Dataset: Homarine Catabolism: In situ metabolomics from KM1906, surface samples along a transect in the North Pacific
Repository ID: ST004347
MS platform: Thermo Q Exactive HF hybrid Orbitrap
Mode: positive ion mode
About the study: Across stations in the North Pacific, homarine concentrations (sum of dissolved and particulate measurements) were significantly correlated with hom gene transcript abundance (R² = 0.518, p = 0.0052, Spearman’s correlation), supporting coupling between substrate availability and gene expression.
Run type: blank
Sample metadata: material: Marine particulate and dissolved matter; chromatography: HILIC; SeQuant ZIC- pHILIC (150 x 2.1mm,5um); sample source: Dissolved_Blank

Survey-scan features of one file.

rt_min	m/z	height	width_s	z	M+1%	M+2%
5.88	182.102	1.5e4	13	-	-	-
5.89	183.149	2.1e4	29	-	-	-
5.89	334.310	2.1e4	39	-	-	-
5.89	108.045	1.9e4	33	-	-	-
5.89	182.118	1.7e4	35	-	-	-
5.89	189.073	1.6e4	6	-	-	-
5.91	227.293	2.7e4	22	-	-	-
5.91	382.130	1.9e4	7	-	-	-
5.91	188.071	1.8e4	22	-	-	-
5.91	145.979	1.6e4	7	-	-	-
5.91	153.077	1.5e4	18	-	-	-
5.92	102.067	4.8e4	30	-	-	-
5.92	171.138	4.1e4	69	-	-	-
5.92	312.229	2.7e4	30	-	-	-
5.92	224.071	2.2e4	39	-	-	-
5.92	84.057	2.1e4	11	-	-	-
5.92	183.102	1.8e4	8	-	-	-
5.92	167.045	1.7e4	12	-	-	-
5.94	237.100	3.2e4	13	-	-	-
5.94	164.136	3.2e4	30	-	-	-
5.94	179.064	2.7e4	10	-	-	-
5.94	262.144	2.5e4	77	-	-	-
5.94	131.162	1.9e4	16	-	-	-
5.94	162.009	1.8e4	9	-	-	-
5.94	136.076	1.6e4	32	-	-	-
5.97	164.053	2.0e4	28	-	-	-
5.97	114.066	1.9e4	10	-	-	-
5.97	356.280	1.6e4	8	-	-	-
5.98	304.248	2.5e4	39	-	-	-
5.98	264.159	2.1e4	8	-	-	-
5.98	142.004	1.8e4	48	-	-	-
5.98	104.037	1.8e4	17	-	-	-
5.98	428.276	1.7e4	27	-	-	-
5.98	62.044	1.6e4	16	-	-	-
5.98	184.038	1.6e4	11	-	-	-
5.98	366.373	1.6e4	9	-	-	-
5.98	73.040	1.5e4	8	-	-	-
6.00	140.959	4.4e4	28	-	-	-
6.00	342.107	3.8e4	39	-	-	-
6.00	186.149	2.0e4	71	-	-	-
6.00	709.515	2.0e4	18	-	-	-
6.00	475.298	1.8e4	49	-	-	-
6.00	416.374	1.6e4	9	-	-	-
6.00	183.169	1.5e4	6	-	-	-
6.01	141.113	7.9e4	11	-	-	-
6.01	195.027	5.3e4	39	-	-	-
6.01	324.217	2.6e4	31	-	-	-
6.01	188.128	2.4e4	49	-	-	-
6.01	209.013	2.4e4	71	-	-	-
6.01	460.269	1.9e4	10	-	-	-
6.01	399.891	1.7e4	52	-	-	-
6.01	338.056	1.7e4	25	-	-	-
6.01	288.253	1.6e4	16	-	-	-
6.01	172.133	1.5e4	7	-	-	-
6.03	185.165	3.0e4	36	-	-	-
6.03	297.042	2.0e4	7	-	-	-
6.03	200.968	1.9e4	6	-	-	-
6.03	371.327	1.8e4	16	-	-	-
6.03	213.094	1.6e4	37	-	-	-
6.03	425.267	1.6e4	22	-	-	-
6.05	114.105	2.0e4	79	-	-	-
6.05	193.095	1.9e4	13	-	-	-
6.08	388.212	2.6e4	29	-	-	-
6.08	98.091	2.0e4	11	-	-	-
6.08	180.102	1.8e4	32	-	-	-
6.08	342.202	1.6e4	5	-	-	-
6.08	185.117	1.6e4	30	-	-	-
6.08	140.011	1.5e4	15	-	-	-
6.09	236.952	3.0e4	29	-	-	-
6.09	208.181	1.7e4	16	-	-	-
6.11	340.348	2.0e4	17	-	-	-
6.11	170.154	2.0e4	22	-	-	-
6.11	230.085	1.7e4	16	-	-	-
6.11	330.264	1.7e4	14	-	-	-
6.11	191.128	1.6e4	18	-	-	-
6.11	211.169	1.6e4	7	-	-	-
6.15	211.097	1.9e4	4	-	-	-
6.15	111.081	1.7e4	14	-	-	-
6.17	109.076	2.6e4	25	-	-	-
6.17	115.076	2.1e4	64	-	-	-
6.17	339.088	2.0e4	27	-	-	-
6.17	156.102	1.6e4	15	-	-	-
6.17	121.101	1.5e4	11	-	-	-
6.19	264.159	2.1e4	22	-	-	-
6.19	140.082	1.5e4	8	-	-	-
6.19	399.394	1.5e4	7	-	-	-
6.20	262.238	1.6e4	27	-	-	-
6.22	150.027	3.3e4	52	-	-	-
6.22	314.147	2.1e4	75	-	-	-
6.23	228.123	1.6e4	13	-	-	-
6.26	198.149	2.0e4	80	-	-	-
6.26	212.165	1.9e4	51	-	-	-
6.26	128.071	1.6e4	20	-	-	-
6.28	207.018	5.6e4	277	-	-	-
6.28	211.169	1.7e4	10	-	-	-
6.28	145.097	1.7e4	11	-	-	-
6.28	240.232	1.5e4	31	-	-	-
6.29	84.058	3.0e4	45	-	-	-
6.29	149.117	2.4e4	60	-	-	-
6.29	191.053	1.5e4	26	-	-	-
6.36	166.050	8.3e4	40	-	-	-
6.36	357.098	3.0e4	31	-	-	-
6.36	131.162	1.9e4	6	-	-	-
6.36	288.113	1.7e4	27	-	-	-
6.36	180.982	1.7e4	23	-	-	-
6.36	98.091	1.7e4	6	-	-	-
6.37	230.175	1.8e4	42	-	-	-
6.37	130.065	1.6e4	7	-	-	-
6.37	371.327	1.6e4	32	-	-	-
6.37	445.165	1.5e4	12	-	-	-
6.39	126.055	7.0e4	31	-	-	-
6.39	244.264	2.5e4	69	-	-	-
6.39	183.102	1.8e4	34	-	-	-
6.39	95.019	1.6e4	9	-	-	-
6.39	158.096	1.5e4	30	-	-	-
6.40	116.053	1.8e4	48	-	-	-
6.40	108.045	1.5e4	8	-	-	-
6.40	288.253	1.5e4	13	-	-	-
6.42	188.032	4.9e4	32	-	-	-
6.42	142.086	2.2e4	50	-	-	-
6.42	105.034	2.1e4	77	-	-	-
6.42	552.871	1.9e4	42	-	-	-
6.42	437.346	1.8e4	5	-	-	-
6.43	141.113	8.4e4	19	-	-	-
6.43	225.033	2.4e4	30	-	-	-
6.43	141.066	2.3e4	22	-	-	-
6.43	316.188	2.0e4	36	-	-	-
6.43	401.887	1.6e4	36	-	-	-
6.43	143.107	1.5e4	5	-	-	-
6.43	80.948	1.5e4	21	-	-	-
6.43	196.080	1.5e4	10	-	-	-
6.45	71.069	2.2e4	32	-	-	-
6.45	316.285	2.0e4	53	-	-	-
6.45	188.092	2.0e4	54	-	-	-
6.47	211.108	6.8e4	38	-	-	-
6.47	148.039	3.8e4	36	-	-	-
6.47	313.176	2.6e4	26	-	-	-
6.48	186.185	2.3e4	71	-	-	-
6.50	255.075	1.5e4	40	-	-	-
6.50	184.133	1.5e4	17	-	-	-
6.51	343.295	6.3e4	225	1	17	-
6.51	105.045	3.6e4	65	-	-	-
6.51	132.066	3.2e4	38	-	-	-
6.51	709.515	1.7e4	20	-	-	-
6.51	145.979	1.7e4	5	-	-	-
6.53	382.877	2.2e4	52	-	-	-
6.53	258.279	2.1e4	7	-	-	-
6.53	153.077	1.9e4	46	-	-	-
6.53	105.954	1.7e4	47	-	-	-
6.53	227.295	1.6e4	20	-	-	-
6.54	144.065	2.3e4	27	-	-	-
6.54	211.083	2.0e4	26	-	-	-
6.54	343.154	2.0e4	46	-	-	-
6.54	339.088	1.5e4	17	-	-	-
6.56	98.090	2.0e4	12	-	-	-
6.57	154.050	5.9e4	44	-	-	-
6.57	160.097	1.9e4	10	-	-	-
6.57	181.061	1.5e4	25	-	-	-
6.57	141.038	1.5e4	14	-	-	-
6.59	218.211	1.9e4	43	-	-	-
6.61	111.081	1.6e4	9	-	-	-
6.62	394.352	1.7e4	22	-	-	-
6.62	121.029	1.5e4	14	-	-	-
6.64	211.097	1.7e4	24	-	-	-
6.64	184.038	1.6e4	8	-	-	-
6.64	209.154	1.5e4	18	-	-	-
6.65	132.965	1.8e4	32	-	-	-
6.67	137.046	4.6e4	34	-	-	-
6.67	174.112	1.7e4	26	-	-	-
6.68	215.089	3.5e4	7	-	-	-
6.70	98.090	2.2e4	12	-	-	-
6.70	342.202	1.5e4	7	-	-	-
6.72	287.007	9.6e4	25	-	-	-
6.72	245.981	8.4e4	24	-	-	-
6.72	216.123	2.2e4	5	-	-	-
6.72	438.379	1.9e4	17	-	-	-
6.72	113.060	1.7e4	18	-	-	-
6.72	131.162	1.5e4	29	-	-	-
6.73	141.113	8.9e4	11	-	-	-
6.73	141.091	1.7e4	31	-	-	-
6.73	322.910	1.5e4	12	-	-	-
6.75	457.069	2.8e4	26	-	-	-
6.75	136.112	1.8e4	53	-	-	-
6.75	227.201	1.7e4	49	-	-	-
6.75	468.973	1.7e4	18	-	-	-
6.75	152.128	1.6e4	17	-	-	-
6.76	80.050	9.5e4	122	-	-	-
6.76	85.051	4.4e4	14	-	-	-
6.76	97.051	2.3e4	9	-	-	-
6.76	73.040	2.2e4	31	-	-	-
6.76	179.045	1.9e4	27	-	-	-
6.76	200.968	1.9e4	25	-	-	-
6.78	120.056	4.6e4	13	-	-	-
6.78	123.055	3.2e4	20	-	-	-
6.78	114.055	3.1e4	30	-	-	-
6.78	170.154	1.8e4	41	-	-	-
6.78	120.081	1.8e4	41	-	-	-
6.78	136.076	1.5e4	14	-	-	-
6.79	432.238	1.5e4	5	-	-	-
6.81	152.071	3.0e4	32	-	-	-
6.81	121.040	2.6e4	29	-	-	-
6.81	226.211	2.1e4	40	-	-	-
6.81	106.065	2.0e4	23	-	-	-
6.81	252.159	1.9e4	33	-	-	-
6.81	105.070	1.8e4	9	-	-	-
6.81	129.139	1.6e4	26	-	-	-
6.82	112.051	6.2e4	44	-	-	-
6.82	69.045	4.1e4	26	-	-	-
6.82	96.056	4.0e4	15	-	-	-
6.82	269.057	4.0e4	21	-	-	-
6.82	140.054	3.9e4	22	-	-	-
6.82	104.107	2.5e4	49	-	-	-
6.82	194.997	1.8e4	37	-	-	-
6.82	156.102	1.5e4	33	-	-	-
6.84	223.084	6.4e4	32	-	-	-
6.84	285.973	2.5e4	25	-	-	-
6.84	246.243	1.7e4	54	-	-	-
6.84	334.310	1.5e4	32	-	-	-
6.86	71.050	1.7e4	18	-	-	-
6.87	162.112	4.8e4	26	-	-	-
6.87	168.123	1.7e4	57	-	-	-
6.87	126.091	1.6e4	13	-	-	-
6.89	256.165	3.5e4	65	-	-	-
6.89	144.102	2.6e4	41	-	-	-
6.89	209.153	1.5e4	9	-	-	-
6.90	183.102	1.7e4	17	-	-	-
6.90	278.212	1.5e4	10	-	-	-
6.90	153.066	1.5e4	9	-	-	-
6.92	157.097	1.8e4	32	-	-	-
6.92	109.065	1.5e4	54	-	-	-
6.95	199.127	7.1e4	6	-	-	-
6.95	125.082	2.4e4	31	-	-	-
6.95	230.085	1.7e4	36	-	-	-
6.95	182.027	1.5e4	8	-	-	-
6.96	214.984	2.3e4	41	-	-	-
6.96	84.081	2.0e4	28	-	-	-
6.96	141.983	1.9e4	69	-	-	-
6.96	160.023	1.7e4	16	-	-	-
6.98	411.989	2.8e4	31	-	-	-
6.98	129.102	2.3e4	26	-	-	-
6.98	469.938	2.2e4	45	-	-	-
6.98	251.223	2.2e4	56	-	-	-
6.98	475.297	2.1e4	10	-	-	-
6.98	234.918	1.9e4	26	-	-	-
6.99	101.060	2.4e4	47	-	-	-
6.99	97.017	2.4e4	15	-	-	-
6.99	208.181	2.3e4	60	-	-	-
6.99	244.118	2.1e4	30	-	-	-
6.99	384.978	1.9e4	9	-	-	-
6.99	394.353	1.6e4	15	-	-	-
7.01	118.052	9.4e4	12	-	-	-
7.01	172.097	4.6e4	47	-	-	-
7.01	133.134	4.0e4	58	-	-	-
7.01	136.062	2.2e4	30	-	-	-
7.01	199.049	2.1e4	9	-	-	-
7.01	76.076	2.0e4	25	-	-	-
7.01	141.091	2.0e4	13	-	-	-
7.01	80.948	1.6e4	11	-	-	-
7.01	168.158	1.6e4	9	-	-	-
7.02	226.053	3.4e4	55	-	-	-
7.02	99.025	2.5e4	22	-	-	-
7.02	216.123	2.5e4	19	-	-	-
7.02	251.985	2.4e4	21	-	-	-
7.02	154.086	2.3e4	33	-	-	-
7.02	139.112	2.2e4	14	-	-	-
7.02	75.094	2.0e4	47	-	-	-
7.02	89.060	1.8e4	8	-	-	-
7.02	202.108	1.6e4	14	-	-	-
7.04	204.065	2.5e4	31	-	-	-
7.04	191.045	2.3e4	27	-	-	-
7.04	82.066	1.7e4	44	-	-	-
7.04	230.065	1.7e4	26	-	-	-
7.04	319.054	1.6e4	14	-	-	-
7.06	125.107	5.0e4	30	-	-	-
7.06	112.087	3.7e4	15	-	-	-
7.06	330.264	2.3e4	24	-	-	-
7.06	122.060	2.2e4	52	-	-	-
7.06	126.074	2.1e4	73	-	-	-
7.06	162.106	2.1e4	11	-	-	-
7.06	161.012	1.9e4	9	-	-	-
7.06	99.038	1.8e4	18	-	-	-
7.06	164.107	1.7e4	25	-	-	-
7.06	156.102	1.5e4	7	-	-	-
7.07	98.091	3.6e4	9	-	-	-
7.07	188.128	2.3e4	21	-	-	-
7.07	227.290	2.1e4	5	-	-	-
7.07	144.081	2.1e4	30	-	-	-
7.07	340.348	2.0e4	15	-	-	-
7.07	258.039	1.8e4	19	-	-	-
7.07	227.212	1.7e4	21	-	-	-
7.07	396.395	1.7e4	7	-	-	-
7.09	222.112	3.0e4	25	-	-	-
7.09	243.055	2.3e4	35	-	-	-
7.09	127.075	2.1e4	18	-	-	-
7.09	178.050	2.0e4	20	-	-	-
7.09	164.067	2.0e4	6	-	-	-
7.09	230.175	1.8e4	14	-	-	-
7.09	145.097	1.7e4	38	-	-	-
7.09	175.102	1.5e4	15	-	-	-
7.10	335.978	3.8e4	31	-	-	-
7.10	316.188	2.5e4	22	-	-	-
7.10	128.071	2.0e4	42	-	-	-
7.10	143.107	2.0e4	34	-	-	-
7.12	158.096	2.3e4	15	-	-	-
7.12	243.207	2.0e4	50	-	-	-
7.12	338.870	1.9e4	6	-	-	-
7.12	102.067	1.9e4	6	-	-	-
7.12	126.128	1.8e4	36	-	-	-
7.12	104.037	1.8e4	59	-	-	-
7.13	179.064	2.4e4	16	-	-	-
7.13	128.144	2.1e4	30	-	-	-
7.13	63.064	2.1e4	50	-	-	-
7.13	104.968	1.7e4	7	-	-	-
7.15	191.164	2.6e4	92	-	-	-
7.16	304.248	2.6e4	28	-	-	-
7.18	130.967	4.1e4	61	-	-	-
7.18	144.927	3.8e4	16	-	-	-
7.18	229.072	3.8e4	52	-	-	-
7.18	399.891	2.8e4	15	-	-	-
7.18	113.071	2.3e4	31	-	-	-
7.19	156.150	4.5e4	26	-	-	-
7.19	88.051	4.0e4	38	-	-	-
7.19	198.185	3.4e4	18	-	-	-
7.19	155.107	3.1e4	18	-	-	-
7.19	239.064	3.1e4	8	-	-	-
7.21	313.996	6.4e4	34	-	-	-
7.21	329.280	5.1e4	43	-	-	-
7.21	82.053	4.7e4	123	-	-	-
7.21	148.097	4.3e4	19	-	-	-
7.21	144.138	4.2e4	55	-	-	-
7.21	193.134	3.5e4	17	-	-	-
7.21	156.991	3.3e4	18	-	-	-
7.21	382.877	3.2e4	8	-	-	-
7.21	150.964	3.2e4	11	-	-	-
7.21	382.130	2.8e4	27	-	-	-
7.21	151.096	2.3e4	20	-	-	-
7.22	251.991	4.8e4	10	-	-	-
7.22	147.080	3.5e4	12	-	-	-
7.22	101.108	3.5e4	21	-	-	-
7.22	169.072	3.3e4	9	-	-	-
7.22	181.122	2.9e4	37	-	-	-
7.24	98.091	4.0e4	11	-	-	-
7.24	77.039	2.9e4	17	-	-	-
7.25	312.040	7.3e4	21	-	-	-
7.25	222.149	4.9e4	9	-	-	-
7.25	227.294	4.6e4	8	-	-	-
7.25	97.992	4.4e4	15	-	-	-
7.25	289.248	4.1e4	6	-	-	-
7.25	265.177	3.3e4	14	-	-	-
7.25	140.959	3.3e4	17	-	-	-
7.27	240.142	6.8e4	93	-	-	-
7.27	244.191	5.7e4	13	-	-	-
7.27	60.058	4.4e4	39	-	-	-
7.27	355.368	4.1e4	12	-	-	-
7.27	105.043	4.0e4	6	-	-	-
7.27	84.058	2.9e4	18	-	-	-
7.27	162.985	2.9e4	13	-	-	-
7.27	97.065	2.7e4	40	-	-	-
7.28	140.045	8.3e4	21	-	-	-
7.30	181.646	6.5e4	9	-	-	-
7.30	478.865	5.9e4	7	-	-	-
7.31	186.953	4.6e4	23	-	-	-
7.33	87.056	4.0e4	17	-	-	-
7.34	115.948	4.7e4	14	-	-	-
7.36	178.986	5.6e4	14	-	-	-
7.37	163.001	4.7e4	13	-	-	-
7.37	118.122	4.3e4	8	-	-	-
7.39	227.291	8.8e4	29	-	-	-
7.39	174.055	6.9e4	15	-	-	-
7.39	474.893	6.1e4	20	-	-	-
7.39	384.403	4.6e4	6	-	-	-
7.40	165.988	8.4e4	23	-	-	-
7.40	219.048	8.2e4	29	-	-	-
7.40	227.296	6.1e4	18	-	-	-
7.40	354.098	5.6e4	7	-	-	-
7.40	149.060	4.6e4	4	-	-	-
7.42	218.970	8.1e4	18	-	-	-
7.42	193.095	6.7e4	13	-	-	-
7.42	121.094	5.5e4	14	-	-	-
7.42	125.107	5.0e4	9	-	-	-
7.42	335.978	4.1e4	8	-	-	-
7.43	191.045	5.8e4	18	-	-	-
7.43	207.017	5.7e4	6	-	-	-
7.43	86.097	5.4e4	29	-	-	-
7.45	356.880	6.7e4	19	-	-	-
7.45	117.992	5.7e4	7	-	-	-
7.45	87.056	5.5e4	17	-	-	-
7.45	91.042	4.0e4	7	-	-	-
7.46	215.088	6.9e4	16	-	-	-
7.46	424.263	6.2e4	22	-	-	-
7.48	161.096	7.5e4	55	-	-	-
7.49	123.103	9.2e4	22	-	-	-
7.49	118.019	7.0e4	7	-	-	-
7.49	169.072	5.3e4	9	-	-	-
7.51	117.991	7.8e4	22	-	-	-
7.54	111.044	8.2e4	23	-	-	-
7.54	235.165	7.0e4	16	-	-	-
7.54	199.169	4.4e4	8	-	-	-
7.56	210.196	8.3e4	109	-	-	-
7.56	273.127	7.2e4	16	-	-	-
